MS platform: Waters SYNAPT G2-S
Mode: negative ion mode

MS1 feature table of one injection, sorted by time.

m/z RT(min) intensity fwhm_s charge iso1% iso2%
385.872 0.30 2.2e2 16 - - -
145.062 0.70 7.4e2 24 - - -
119.035 0.85 1.6e3 17 - - -
289.067 0.85 1.3e3 20 - - -
397.002 0.85 8.6e2 28 - - -
110.025 0.85 8.5e2 20 - - -
141.020 0.85 6.0e2 29 - - -
251.902 0.99 7.7e2 15 - - -
151.886 0.99 6.5e2 20 - - -
470.872 0.99 3.1e2 17 - - -
151.026 1.04 1.6e3 20 - - -
199.941 1.04 1.4e3 20 - - -
463.987 1.04 1.3e3 23 - - -
292.958 1.04 1.1e3 25 - - -
228.940 1.04 1.0e3 17 - - -
213.001 1.04 9.3e2 20 - - -
370.906 1.04 9.3e2 17 - - -
403.011 1.04 7.4e2 17 - - -
289.936 1.04 7.3e2 20 - - -
188.056 1.10 1.7e3 24 - - -
220.976 1.10 1.6e3 24 - - -
248.967 1.10 1.3e3 20 - - -
173.093 1.10 1.3e3 32 - - -
280.989 1.10 1.2e3 23 - - -
160.061 1.10 8.6e2 20 - - -
270.961 1.10 7.9e2 35 - - -
463.102 1.10 7.3e2 15 - - -
364.025 1.10 6.8e2 20 - - -
151.002 1.10 3.5e2 25 - - -
359.097 1.18 1.5e3 13 - - -
180.912 1.18 6.5e2 23 - - -
485.086 1.18 5.5e2 25 - - -
290.088 1.18 5.0e2 21 - - -
260.881 1.18 3.4e2 25 - - -
314.940 1.18 3.3e2 20 - - -
301.054 1.24 1.5e3 20 - - -
245.114 1.24 1.2e3 16 - - -
191.002 1.24 6.1e2 20 - - -
176.029 1.24 4.4e2 20 - - -
333.966 1.24 3.7e2 21 - - -
365.048 1.32 1.6e3 25 - - -
229.119 1.32 1.4e3 23 - - -
257.078 1.32 1.2e3 20 - - -
289.056 1.32 1.1e3 21 - - -
254.917 1.32 7.2e2 28 - - -
123.008 1.32 6.8e2 25 - - -
440.091 1.32 6.8e2 20 - - -
259.129 1.32 4.3e2 25 - - -
172.061 1.32 4.2e2 36 - - -
210.088 1.32 3.9e2 23 - - -
427.017 1.32 3.4e2 16 - - -
186.940 1.32 3.1e2 25 - - -
219.845 1.32 2.9e2 16 - - -
329.049 1.38 1.7e3 20 - - -
216.033 1.38 1.4e3 25 - - -
186.929 1.38 7.7e2 40 - - -
168.030 1.38 6.2e2 20 - - -
168.077 1.38 3.5e2 20 - - -
324.984 1.38 2.9e2 33 - - -
273.096 1.38 2.1e2 23 - - -
535.059 1.46 8.2e2 32 - - -
250.039 1.46 7.3e2 15 - - -
300.986 1.46 4.3e2 25 - - -
224.994 1.46 3.5e2 25 - - -
366.022 1.46 2.3e2 20 - - -
135.031 1.51 1.6e3 16 - - -
103.040 1.51 1.4e3 16 - - -
259.010 1.51 6.4e2 33 - - -
229.069 1.51 6.2e2 15 - - -
100.077 1.51 5.4e2 12 - - -
254.927 1.51 4.6e2 25 - - -
146.962 1.51 3.2e2 33 - - -
179.056 1.51 3.0e2 25 - - -
271.093 1.57 1.7e3 15 - - -
143.035 1.57 1.5e3 20 - - -
317.051 1.57 1.2e3 23 - - -
339.032 1.57 1.0e3 15 - - -
112.986 1.57 6.8e2 28 - - -
345.080 1.57 5.3e2 16 - - -
130.966 1.57 4.1e2 36 - - -
405.101 1.65 1.5e3 25 - - -
174.956 1.65 1.4e3 33 - - -
234.991 1.65 1.0e3 28 - - -
145.931 1.65 8.9e2 32 - - -
235.925 1.65 3.3e2 20 - - -
141.019 1.71 1.6e3 16 - - -
307.049 1.71 1.3e3 25 - - -
202.072 1.71 1.2e3 21 - - -
354.148 1.71 2.6e2 20 - - -
381.038 1.79 8.7e2 28 - - -
387.092 1.93 1.3e3 25 - - -
216.088 1.93 1.2e3 29 - - -
101.025 1.93 1.1e3 25 - - -
161.082 1.93 8.5e2 29 - - -
116.072 1.99 1.5e3 24 - - -
103.004 1.99 1.3e3 69 - - -
413.108 1.99 1.2e3 29 - - -
403.122 1.99 1.1e3 29 - - -
314.135 1.99 1.0e3 29 - - -
229.071 1.99 9.8e2 20 - - -
227.055 1.99 6.9e2 29 - - -
405.139 1.99 6.6e2 20 - - -
429.102 2.05 1.6e3 17 - - -
101.061 2.05 1.6e3 34 - - -
431.155 2.05 1.2e3 32 - - -
171.067 2.05 1.0e3 32 - - -
129.056 2.05 8.5e2 25 - - -
135.045 2.13 1.7e3 25 - - -
341.146 2.13 1.3e3 24 - - -
423.148 2.13 9.6e2 29 - - -
289.039 2.19 1.4e3 74 - - -
391.160 2.19 1.3e3 49 - - -
417.142 2.19 1.3e3 20 - - -
317.087 2.19 9.3e2 34 - - -
332.117 2.33 1.3e3 20 - - -
320.117 2.33 1.0e3 61 - - -
329.160 2.41 1.4e3 24 - - -
185.082 2.41 8.1e2 32 - - -
412.107 2.41 8.1e2 29 - - -
449.201 2.41 8.1e2 34 - - -
473.201 2.41 6.2e2 86 - - -
431.192 2.47 1.5e3 32 - - -
463.217 2.47 8.5e2 34 - - -
307.139 2.53 1.6e3 29 - - -
229.108 2.53 1.3e3 41 - - -
471.185 2.53 1.2e3 24 - - -
331.140 2.53 1.0e3 42 - - -
318.102 2.53 7.4e2 25 - - -
429.176 2.61 1.7e3 37 - - -
245.139 2.61 1.4e3 34 - - -
227.129 2.61 1.3e3 24 - - -
427.160 2.61 1.2e3 65 - - -
431.228 2.61 1.1e3 20 - - -
116.929 2.66 1.5e3 29 - - -
330.100 2.74 4.2e2 25 - - -
157.014 2.88 1.0e3 33 - - -
543.113 2.94 4.1e2 37 - - -
213.113 3.00 1.2e3 17 - - -
419.134 3.00 7.2e2 25 - - -
457.166 3.00 4.1e2 25 - - -
164.072 3.08 1.6e3 21 - - -
257.140 3.08 1.1e3 13 - - -
515.212 3.08 6.0e2 53 - - -
273.170 3.08 4.9e2 25 - - -
430.180 3.14 1.3e3 25 - - -
315.181 3.14 9.7e2 20 - - -
446.211 3.14 6.9e2 20 - - -
448.190 3.14 4.2e2 37 - - -
555.244 3.22 1.7e3 25 - - -
429.176 3.22 1.5e3 57 - - -
301.166 3.22 1.3e3 17 - - -
497.198 3.22 9.5e2 53 - - -
346.132 3.22 8.3e2 21 - - -
433.210 3.22 5.5e2 20 - - -
432.197 3.22 5.3e2 57 - - -
381.115 3.28 1.4e3 24 - - -
309.132 3.28 9.0e2 28 - - -
269.102 3.28 8.4e2 32 - - -
331.090 3.28 6.8e2 20 - - -
333.191 3.28 6.2e2 24 - - -
332.120 3.28 5.7e2 28 - - -
404.164 3.36 1.5e3 32 - - -
255.125 3.36 1.4e3 33 - - -
167.072 3.36 1.3e3 28 - - -
307.116 3.36 1.3e3 15 - - -
492.186 3.36 7.5e2 33 - - -
207.103 3.36 6.7e2 40 - - -
267.085 3.36 5.0e2 23 - - -
541.260 3.36 4.4e2 25 - - -
471.150 3.36 3.8e2 61 - - -
477.177 3.42 1.6e3 20 - - -
251.090 3.42 9.8e2 20 - - -
313.166 3.47 1.4e3 28 - - -
387.166 3.47 1.4e3 15 - - -
497.238 3.47 9.7e2 20 - - -
128.036 3.47 9.3e2 37 - - -
521.164 3.47 7.0e2 28 - - -
481.172 3.47 3.3e2 37 - - -
337.126 3.47 2.4e2 28 - - -
179.071 3.55 1.5e3 23 - - -
347.171 3.55 1.3e3 53 - - -
485.204 3.55 1.2e3 20 - - -
453.135 3.55 1.1e3 20 - - -
433.205 3.55 1.0e3 16 - - -
131.036 3.55 8.0e2 25 - - -
163.075 3.55 6.9e2 16 - - -
332.117 3.55 6.2e2 57 - - -
151.077 3.55 4.3e2 25 - - -
359.171 3.55 2.7e2 25 - - -
457.135 3.61 1.5e3 12 - - -
387.127 3.61 1.3e3 33 - - -
455.187 3.61 1.2e3 25 - - -
217.049 3.61 9.3e2 28 - - -
457.172 3.61 8.5e2 17 - - -
513.167 3.61 3.7e2 32 - - -
254.927 3.61 3.6e2 36 - - -
415.161 3.69 1.7e3 17 - - -
433.150 3.69 9.5e2 35 - - -
297.099 3.69 5.7e2 20 - - -
187.134 3.69 4.6e2 36 - - -
403.234 3.69 4.2e2 28 - - -
283.154 3.69 4.1e2 40 - - -
221.028 3.75 1.6e3 12 - - -
451.120 3.75 1.6e3 16 - - -
400.169 3.75 1.1e3 28 - - -
441.139 3.75 8.9e2 28 - - -
493.208 3.75 3.3e2 25 - - -
617.108 3.83 1.2e3 28 - - -
199.134 3.83 5.7e2 20 - - -
213.113 3.83 5.6e2 28 - - -
497.105 3.83 5.4e2 41 - - -
305.101 3.83 5.3e2 60 - - -
455.194 3.83 5.0e2 45 - - -
411.166 3.83 4.7e2 25 - - -
297.170 3.83 4.4e2 36 - - -
311.149 3.89 1.3e3 16 - - -
441.178 3.89 1.0e3 25 - - -
467.155 3.89 8.9e2 57 - - -
297.132 3.89 8.6e2 20 - - -
242.111 3.89 7.8e2 40 - - -
457.207 3.89 5.4e2 20 - - -
223.097 3.89 5.2e2 78 - - -
167.918 3.89 3.1e2 32 - - -
352.854 3.89 1.8e2 36 - - -
499.218 3.94 1.7e3 12 - - -
267.122 3.94 1.3e3 15 - - -
381.118 3.94 1.1e3 20 - - -
261.075 3.94 5.8e2 33 - - -
387.075 4.02 1.6e3 16 - - -
427.152 4.02 1.1e3 21 - - -
295.117 4.02 1.1e3 25 - - -
477.234 4.02 8.9e2 23 - - -
316.122 4.02 5.0e2 45 - - -
295.156 4.02 3.2e2 56 - - -
271.874 4.02 2.8e2 28 - - -
130.966 4.08 1.5e3 169 - - -
309.133 4.08 1.2e3 23 - - -
322.133 4.08 1.1e3 16 - - -
483.189 4.08 8.0e2 20 - - -
540.210 4.16 1.4e3 12 - - -
453.139 4.16 9.9e2 12 - - -
443.152 4.16 8.9e2 32 - - -
279.123 4.16 8.7e2 21 - - -
413.216 4.16 8.6e2 16 - - -
149.908 4.16 2.5e2 61 - - -
179.109 4.16 2.4e2 28 - - -
169.087 4.22 1.3e3 12 - - -
554.129 4.22 1.3e3 16 1 36 -
332.020 4.22 1.1e3 12 - - -
467.195 4.22 9.4e2 20 - - -
415.194 4.22 4.9e2 32 - - -
394.094 4.22 4.2e2 36 - - -
281.140 4.22 2.6e2 28 - - -
539.248 4.30 9.9e2 28 1 28 -
421.110 4.30 8.5e2 48 - - -
428.198 4.30 7.9e2 20 - - -
303.180 4.30 3.5e2 28 - - -
445.171 4.36 1.4e3 28 - - -
371.134 4.36 1.4e3 12 - - -
386.127 4.36 1.2e3 12 - - -
313.166 4.36 1.1e3 20 - - -
481.242 4.36 4.2e2 28 - - -
439.160 4.41 1.5e3 25 - - -
441.138 4.41 1.5e3 24 - - -
427.119 4.41 1.2e3 16 - - -
469.173 4.41 1.0e3 25 - - -
453.136 4.41 9.7e2 24 - - -
457.172 4.41 4.9e2 32 - - -
356.117 4.41 4.0e2 23 - - -
473.162 4.41 2.8e2 65 - - -
521.125 4.41 2.6e2 25 - - -
441.176 4.49 8.0e2 25 - - -
513.153 4.49 4.3e2 25 - - -
491.213 4.55 1.5e3 40 - - -
443.132 4.55 1.1e3 28 - - -
157.014 4.55 8.2e2 21 - - -
412.204 4.55 7.9e2 25 - - -
361.185 4.63 1.6e3 25 - - -
334.132 4.63 1.2e3 33 - - -
443.175 4.63 9.3e2 32 - - -
499.178 4.63 8.9e2 37 - - -
498.199 4.63 8.0e2 28 - - -
209.119 4.63 7.1e2 48 - - -
505.100 4.63 5.6e2 25 - - -
185.118 4.69 1.7e3 20 - - -
495.146 4.69 1.4e3 25 - - -
451.122 4.69 1.3e3 33 - - -
285.171 4.69 1.1e3 28 - - -
151.924 4.69 8.7e2 121 - - -
305.100 4.69 6.1e2 28 - - -
186.930 4.69 3.9e2 56 - - -
449.201 4.77 1.6e3 16 - - -
409.111 4.77 9.3e2 25 - - -
273.171 4.77 7.2e2 20 - - -
262.112 4.77 5.2e2 28 - - -
149.908 4.77 2.8e2 64 - - -
417.175 4.77 2.4e2 65 - - -
405.111 4.83 1.4e3 15 - - -
367.136 4.83 1.4e3 15 - - -
485.072 4.83 1.3e3 25 - - -
159.103 4.83 1.2e3 20 - - -
512.059 4.83 9.2e2 12 - - -
543.099 4.83 6.5e2 36 - - -
685.092 4.83 4.7e2 28 - - -
315.180 4.88 9.5e2 23 - - -
255.124 4.88 7.3e2 20 - - -
541.263 4.88 6.9e2 32 - - -
565.083 4.88 5.5e2 32 - - -
333.192 4.88 3.1e2 28 - - -
357.099 4.88 2.4e2 20 - - -
316.948 4.96 7.0e2 108 - - -
378.918 4.96 3.6e2 124 - - -
304.915 4.96 3.0e2 32 - - -
225.114 5.02 1.0e3 33 - - -
281.152 5.02 8.3e2 41 - - -
146.961 5.02 7.6e2 130 - - -
321.181 5.02 3.7e2 28 - - -
164.928 5.02 3.6e2 36 - - -
297.901 5.02 2.8e2 40 - - -
102.957 5.02 2.3e2 36 - - -
185.119 5.10 1.5e3 16 - - -
447.186 5.10 1.3e3 20 1 21 -
101.941 5.10 1.1e3 145 - - -
434.211 5.10 1.1e3 33 - - -
471.224 5.10 8.3e2 28 - - -
239.129 5.10 6.3e2 25 - - -
473.202 5.10 3.0e2 28 - - -
206.973 5.10 2.4e2 52 - - -
143.937 5.10 2.1e2 28 - - -
427.122 5.16 8.2e2 20 - - -
401.080 5.16 6.2e2 25 - - -
317.879 5.16 3.9e2 101 - - -
375.878 5.16 3.1e2 64 - - -
423.132 5.16 2.9e2 20 - - -
114.989 5.16 1.7e2 33 - - -
433.208 5.24 9.8e2 20 - - -
242.944 5.24 8.6e2 84 - - -
377.082 5.24 6.8e2 28 - - -
239.093 5.24 6.7e2 23 - - -
397.860 5.24 4.8e2 44 - - -
121.030 5.24 2.0e2 23 - - -
447.223 5.29 1.6e3 16 - - -
235.926 5.29 1.5e3 148 - - -
429.137 5.29 7.8e2 31 - - -
384.935 5.29 5.4e2 73 - - -
452.923 5.29 4.7e2 33 - - -
310.931 5.29 4.5e2 93 - - -
254.918 5.29 3.6e2 61 - - -
339.866 5.29 3.3e2 71 - - -
291.883 5.29 2.1e2 40 - - -
347.208 5.35 6.8e2 41 - - -
254.926 5.35 4.7e2 71 - - -
240.903 5.35 3.4e2 53 - - -
163.941 5.35 2.8e2 28 - - -
271.875 5.35 2.6e2 88 - - -
150.916 5.35 2.3e2 40 - - -
178.949 5.35 2.0e2 48 - - -
199.941 5.35 1.7e2 28 - - -
180.974 5.43 1.1e3 44 - - -
341.159 5.43 1.1e3 16 - - -
195.913 5.43 1.1e3 89 - - -
289.885 5.43 9.7e2 68 - - -
449.107 5.43 9.7e2 20 - - -
271.118 5.43 8.8e2 28 - - -
205.088 5.43 5.4e2 20 - - -
361.186 5.43 4.6e2 28 - - -
289.068 5.49 1.5e3 28 1 25 -
477.174 5.49 1.2e3 16 - - -
181.088 5.49 1.2e3 23 - - -
283.051 5.49 9.4e2 28 - - -
243.880 5.49 7.8e2 40 - - -
344.020 5.49 5.8e2 33 - - -
357.112 5.49 2.9e2 28 - - -
495.223 5.57 8.3e2 16 - - -
134.062 5.57 4.8e2 41 - - -
267.125 5.63 1.5e3 16 - - -
451.124 5.63 5.6e2 28 - - -
207.103 5.63 4.7e2 32 - - -
163.077 5.70 1.2e3 25 - - -
190.929 5.76 7.8e2 15 - - -
257.139 5.76 6.2e2 23 - - -
311.152 5.76 4.6e2 20 - - -
194.905 5.76 3.6e2 144 - - -
207.930 5.76 3.4e2 33 - - -
423.127 5.82 1.1e3 24 - - -
295.117 5.82 1.0e3 12 - - -
187.099 5.82 2.8e2 32 - - -
391.160 5.90 1.6e3 25 - - -
245.140 5.90 1.1e3 33 - - -
235.043 5.90 9.3e2 32 - - -
515.213 5.90 6.3e2 28 - - -
291.124 5.90 4.7e2 28 - - -
535.185 5.90 4.5e2 24 - - -
421.207 5.90 2.7e2 24 - - -
435.222 5.96 1.1e3 28 - - -
493.166 5.96 5.8e2 13 - - -
255.124 6.04 1.5e3 12 - - -
348.148 6.04 1.3e3 20 - - -
343.175 6.04 1.0e3 21 - - -
537.199 6.04 7.5e2 25 - - -
